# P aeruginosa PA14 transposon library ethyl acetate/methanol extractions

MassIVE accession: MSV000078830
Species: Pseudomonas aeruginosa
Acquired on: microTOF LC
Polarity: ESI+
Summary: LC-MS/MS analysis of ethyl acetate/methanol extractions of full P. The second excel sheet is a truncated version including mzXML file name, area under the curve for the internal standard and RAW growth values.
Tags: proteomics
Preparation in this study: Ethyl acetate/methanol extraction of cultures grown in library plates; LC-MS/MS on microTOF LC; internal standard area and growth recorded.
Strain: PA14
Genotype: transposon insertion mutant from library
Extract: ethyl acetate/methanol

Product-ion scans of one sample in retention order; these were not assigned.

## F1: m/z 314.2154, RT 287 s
strong (>30%): 159.0676 314.2116
medium (5-30%): 158.0603 160.0715 162.0511 172.0763 175.0634 176.0668 184.0750 188.0695 198.0934 212.1080 216.1025 296.2009 312.2332
weak (<5%): 200.1073 202.0842 226.1240

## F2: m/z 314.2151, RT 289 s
strong (>30%): 159.0681 314.2115
medium (5-30%): 146.0565 158.0563 162.0556 172.0752 175.0632 176.0737 183.0727 184.0736 185.0786 188.0676 196.0775 198.0903 202.0841 226.1202 312.2311
weak (<5%): 160.0716

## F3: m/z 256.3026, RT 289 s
strong (>30%): 256.2997
medium (5-30%): 175.0778 186.0567 200.0669 239.1744

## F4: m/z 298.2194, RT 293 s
strong (>30%): 298.2185
medium (5-30%): 159.0683 160.0755 172.0772 184.0762 185.0820 186.0913 198.0911 210.0930 296.2018
weak (<5%): 168.0782 173.0759 183.0656 197.0902 199.1027 200.1019 211.0990 212.1082

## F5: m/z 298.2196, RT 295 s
strong (>30%): 184.0756 298.2181
medium (5-30%): 159.0675 172.0754 185.0827 186.0897
weak (<5%): 158.0605 160.0719 168.0819 169.0818 173.0786 183.0684 187.0919 197.0766 198.0909 199.0923 248.0899 296.2031

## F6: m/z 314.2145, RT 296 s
strong (>30%): 159.0683 314.2132
medium (5-30%): 146.0578 147.0663 160.0719 162.0516 172.0787 174.0556 175.0615 184.0770 185.0827 188.0708 198.0951 212.1107 312.2313
weak (<5%): 158.0594 176.0702 186.0855

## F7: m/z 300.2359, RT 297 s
strong (>30%): 298.2183 300.2335
medium (5-30%): 159.0685 172.0770 184.0759 185.0839
weak (<5%): 160.0741 168.0821 173.0806 186.0885 198.0903

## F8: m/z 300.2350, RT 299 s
strong (>30%): 298.2188 300.2343
medium (5-30%): 159.0679 172.0759 184.0770 185.0831
weak (<5%): 160.0711 168.0825 173.0835 186.0912 187.0902 198.0954 200.1061 214.1219

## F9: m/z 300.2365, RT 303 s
strong (>30%): 298.2184 300.2338
medium (5-30%): 159.0687 172.0759 184.0763 185.0818
weak (<5%): 160.0721 168.0801 173.0811 186.0893 198.0901

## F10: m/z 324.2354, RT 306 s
strong (>30%): 172.0763 198.0913 324.2311
medium (5-30%): 79.0532 159.0678 160.0772 168.0806 173.0787 183.0695 184.0766 199.0982 224.1022
weak (<5%): 156.0895 160.0081 174.0931 225.1145 257.1674 263.1201

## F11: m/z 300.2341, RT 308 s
strong (>30%): 159.0690 298.2152 300.2315
medium (5-30%): 160.0741 172.0775 184.0770 185.0858 186.0862 198.0877 214.0888 298.3477
weak (<5%): 158.0705 162.0543 168.1974 173.0874 188.0720 199.0915 200.1306

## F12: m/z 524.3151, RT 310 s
strong (>30%): 211.1293 357.1903 381.2600
medium (5-30%): 93.0674 128.9821 135.0977 153.1287 169.0503 172.1385 187.0566 196.1019 205.0569 253.1348 270.1976 306.1153 358.1986 382.1639 399.3246

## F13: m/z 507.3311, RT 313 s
strong (>30%): 135.1166 153.1274 171.1364
medium (5-30%): 95.0804 97.0619 109.1007 111.1113 115.0731 129.1272 136.1166 154.1285 507.3300
weak (<5%): 69.0328 74.0294 81.0697 107.0839 129.0547 270.0829

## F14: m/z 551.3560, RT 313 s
strong (>30%): 379.1740 551.3526
medium (5-30%): 142.0458 155.0638 165.0872 292.2466 303.1454 380.1708 420.2013 465.2451
weak (<5%): 201.0788 216.0916 233.1151 234.1156 326.2435 331.1667 535.3279 548.1613

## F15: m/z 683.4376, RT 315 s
strong (>30%): 683.4404
medium (5-30%): 137.1355 143.0350 147.0730 153.1329 154.1312 163.1480 164.1465 171.1365 181.1649 182.1610 186.0929 199.1669 230.1046 233.1021 239.0766 379.1595 549.2957

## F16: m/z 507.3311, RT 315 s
strong (>30%): 153.1270 171.1375 507.3300
medium (5-30%): 97.0635 135.1174 136.1194 154.1327
weak (<5%): 69.0698 83.0874 98.0330 107.0875 109.0988 116.0677 178.0343 181.1608 189.1488 199.1219 364.9420

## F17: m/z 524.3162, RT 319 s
strong (>30%): 211.1299 357.1883 381.2610
medium (5-30%): 153.1270 187.0559 245.1094 306.1267 382.2639 410.7034 412.7859
weak (<5%): 85.0275 111.0818 134.9941 167.1409 169.0442 171.1429 329.1379 358.2059

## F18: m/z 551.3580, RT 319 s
strong (>30%): 379.1702 551.3535
medium (5-30%): 97.0635 116.0402 116.9966 186.1102 211.1390 233.1099 244.0997 326.2086 380.1804 425.2335
weak (<5%): 104.9937 211.2555 227.1264 407.2808 465.2423 481.4214

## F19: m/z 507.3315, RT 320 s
strong (>30%): 153.1274 507.3302
medium (5-30%): 97.1011 111.0843 135.1166 154.1347 171.1384 189.1487
weak (<5%): 70.0692 71.0490 79.0530 96.0862 98.0627 109.1021 163.1516 255.7480 434.2054 435.2240

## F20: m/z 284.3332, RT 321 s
strong (>30%): 175.0661 186.0477 188.0739
medium (5-30%): 150.1267 187.0505 189.0786 198.1067 202.0831 214.0813 216.1006 227.0975 230.1238 240.1421 249.1045

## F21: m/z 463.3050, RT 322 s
strong (>30%): 463.2997
medium (5-30%): 177.1680 250.1825 337.1794 351.0370 351.1445 452.7566
weak (<5%): 140.0774 334.9708 377.1847

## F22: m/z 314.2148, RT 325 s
strong (>30%): 175.0596 188.0716 314.2165
medium (5-30%): 132.0481 160.0720 169.0833 174.0656 180.1500 186.0537 201.0697 202.0743 210.0900 214.0816 227.0883 272.1931 312.2058

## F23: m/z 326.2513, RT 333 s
strong (>30%): 135.0457 159.0656 184.0766 185.0810 324.2308
medium (5-30%): 105.0588 120.9593 156.0810 168.0771 172.0813 173.0763 176.0069 177.0063 200.0671 201.0782 221.1141 230.0267 283.2603

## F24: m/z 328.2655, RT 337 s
strong (>30%): 159.0683 184.0732 326.2495 328.2632
medium (5-30%): 168.0820 172.0746 173.0832 185.0925 186.0894 198.0918 199.1043 200.0769 305.1356 326.3799
weak (<5%): 148.9967 168.7935 201.0428 298.1169

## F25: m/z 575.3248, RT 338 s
strong (>30%): 379.1707
medium (5-30%): 104.9954 116.9969 149.0200 164.9154 176.0669 215.1090 231.1311 275.1349 310.2679 325.2430 332.0144 380.1701 381.1813 389.8169 407.1926 439.2819 529.3574

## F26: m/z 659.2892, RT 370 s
strong (>30%): 659.2849
medium (5-30%): 233.1117 267.1259 290.1142 305.2573 391.1599 439.2807 471.2611 628.4109
weak (<5%): 127.9851 163.1271 324.1968 376.3226 379.2697 470.1590 629.0199

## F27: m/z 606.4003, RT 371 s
strong (>30%): 606.3969
medium (5-30%): 144.0735 158.9693 323.1761 511.4274 569.3293 584.3630
weak (<5%): 442.9088

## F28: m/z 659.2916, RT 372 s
strong (>30%): 659.2880
medium (5-30%): 173.0769 265.9713 307.1988 353.2381 375.3295 383.0376 391.1685 628.4155 645.3403
weak (<5%): 657.4114

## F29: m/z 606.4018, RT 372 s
strong (>30%): 606.4058
medium (5-30%): 89.0594 133.0977 158.0948 269.1723 277.2110 333.1883 421.2605 435.2029 465.2248 467.3583 536.2281 589.1816 603.4274

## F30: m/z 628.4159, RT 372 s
strong (>30%): 283.1755 426.2205

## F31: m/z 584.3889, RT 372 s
strong (>30%): 584.3881
medium (5-30%): 328.2154
weak (<5%): 313.0923 431.2094 435.3250 441.2610 446.3101 559.3967 565.3676 581.3832 582.4083

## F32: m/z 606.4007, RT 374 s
strong (>30%): 606.4021
medium (5-30%): 144.0739
weak (<5%): 89.0505 181.0496 214.9594 226.9540 303.1457 312.2133 340.2299 347.0360 369.0825 407.2115 436.2277 487.3145 489.3147 562.8699 581.2285 603.4322

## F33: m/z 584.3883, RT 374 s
strong (>30%): 584.3860
medium (5-30%): 90.9765
weak (<5%): 158.9617 211.1540 314.1084 339.1607 385.2242 399.2875 412.2041 435.3096 437.3601 463.2473 484.1816 488.0605 526.2966 527.3354 581.3636 582.5938

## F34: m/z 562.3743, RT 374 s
strong (>30%): 562.3734
medium (5-30%): 177.1087
weak (<5%): 73.0292 89.0594 123.1146 135.1129 144.0816 199.1673 287.1584 298.8878 471.3219 544.4074

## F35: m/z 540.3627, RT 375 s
strong (>30%): 540.3599
medium (5-30%): 89.0655 148.1187 274.0891 440.2710 510.1993 524.2075 538.3583

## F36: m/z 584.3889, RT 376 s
strong (>30%): 584.3876
medium (5-30%): 283.1753 385.2169 437.3239
weak (<5%): 106.9491 155.0796 199.1220 266.9700 297.2147 303.1452 402.2220 451.4282 472.4429 506.2885 507.3422 519.3436 566.3831 569.2996

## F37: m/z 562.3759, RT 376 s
strong (>30%): 562.3735
weak (<5%): 97.0635 165.1526 181.1587 182.1575 400.2811 443.2984 543.7673 559.4151 560.4370

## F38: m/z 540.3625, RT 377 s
strong (>30%): 540.3597
medium (5-30%): 374.1570
weak (<5%): 133.0829 302.9344 307.2656 333.1880 427.3000 465.1832 466.2011 473.3300 510.2051

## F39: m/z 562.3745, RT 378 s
strong (>30%): 562.3714
medium (5-30%): 520.3901 559.4185
weak (<5%): 134.0848 294.0145 445.2197 451.9973 496.4038 517.3555 519.1403 559.5529 560.4327

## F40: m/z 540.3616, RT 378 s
strong (>30%): 540.3582
weak (<5%): 129.9833 166.1125 268.1691 282.1572 299.1851 305.1574 316.1335 327.0383 427.2868 479.7449 504.7469 510.1967 511.1830

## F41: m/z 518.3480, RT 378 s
strong (>30%): 518.3435
medium (5-30%): 364.8814 379.7012 430.4550 515.4031
weak (<5%): 128.9534 163.1192 177.1170 260.1505 305.1686 334.1895 429.2788 429.8336 430.2963 440.5113 449.2909 471.2798 516.3411

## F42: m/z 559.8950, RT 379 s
strong (>30%): 112.0514 135.1202 177.1085 178.1194 181.1695 213.0941 274.1732 333.1881 346.1337 351.1683 481.3099 533.8982

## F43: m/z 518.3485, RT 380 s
strong (>30%): 518.3468
weak (<5%): 214.1188 222.1396 226.9440 244.9471 280.1050 287.1722 398.3449 413.2784 428.2887 442.1851 455.5003 476.5529 485.3651 515.3863 516.3834

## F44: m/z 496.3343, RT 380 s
strong (>30%): 496.3294
medium (5-30%): 242.1914 272.1714
weak (<5%): 313.2725 334.1894 441.2875 493.8617 494.4316

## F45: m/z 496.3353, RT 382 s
strong (>30%): 496.3310
medium (5-30%): 86.0946 99.1150 359.1850
weak (<5%): 170.0873 227.0781 289.1702 302.2088 389.4633 438.2256 481.2530

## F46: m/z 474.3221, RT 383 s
strong (>30%): 211.0885 258.1490 301.1613 302.2131 316.2802 405.3337 471.3442 472.3637

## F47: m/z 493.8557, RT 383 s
strong (>30%): 71.0866 144.0811 177.1082 193.1584 212.0899 217.1136 247.1263 286.1646 332.2340 339.1010 369.2528 447.2791 487.4677

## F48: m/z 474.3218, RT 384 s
strong (>30%): 474.3148
medium (5-30%): 209.0787 305.1346 419.2211 423.3423 471.3698
weak (<5%): 459.2758

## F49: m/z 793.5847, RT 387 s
strong (>30%): 221.1764 250.1805
medium (5-30%): 137.0758 150.1012 206.1486 207.1528 220.1613 222.1844 239.1850 248.1599 249.1628 251.1884 266.1753 313.3062 362.3047 423.3035 464.3310 498.1804

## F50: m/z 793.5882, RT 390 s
strong (>30%): 81.0260 112.0376 150.0796 164.1083 173.0847 192.1320 206.1535 216.0347 221.1768 250.1717 266.1751 286.1859 312.7530 327.2335 406.3222 425.2984 437.1984 535.2821

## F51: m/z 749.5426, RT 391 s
strong (>30%): 749.5366
weak (<5%): 274.1825 276.1599 327.2444 368.3704 381.2786 391.2254 393.3015 393.7763 415.7034 469.3838 551.7013 747.3356

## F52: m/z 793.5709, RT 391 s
strong (>30%): 793.5608
medium (5-30%): 423.3542
weak (<5%): 178.1101 221.1611 286.1854 327.2213 331.2231 334.2579 429.3428 506.3354 512.3631 642.4094 711.9550

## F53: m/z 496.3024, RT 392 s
strong (>30%): 363.1892 382.3747

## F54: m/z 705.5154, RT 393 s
strong (>30%): 705.5131
weak (<5%): 170.1536 219.0714 226.9529 274.1407 333.3615 335.0746 381.3040 395.2582 399.2220 423.3403 663.3386

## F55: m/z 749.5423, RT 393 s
strong (>30%): 749.5326
medium (5-30%): 313.3054 443.2970 465.0030 553.2603
weak (<5%): 465.3055 546.2954

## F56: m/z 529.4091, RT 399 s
strong (>30%): 529.4117
weak (<5%): 211.0935 233.1318 333.2932 526.2820 526.4136 527.3040

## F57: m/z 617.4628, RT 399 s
strong (>30%): 617.4600
medium (5-30%): 182.9156 194.0726 449.2104 534.2671

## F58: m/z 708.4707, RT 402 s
strong (>30%): 708.4706
medium (5-30%): 140.0846 158.9611 196.0394 226.9532 265.1707 287.1466 311.1994 421.2593 442.1172 544.3906 619.3248 686.4557 705.5026

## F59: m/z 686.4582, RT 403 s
strong (>30%): 686.4485
medium (5-30%): 89.0591 177.1081 331.2238 333.1873
weak (<5%): 159.1138 307.1419 315.2040 386.2493 421.2985 684.4363 684.9533

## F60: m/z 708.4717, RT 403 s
strong (>30%): 708.4626
medium (5-30%): 89.0591 144.0734 158.9691 177.1166 199.1575 221.1521 226.9627 287.1790 289.1700 335.2966 377.1954 441.3534 562.8678 566.8674 569.3743 673.4246 678.8279
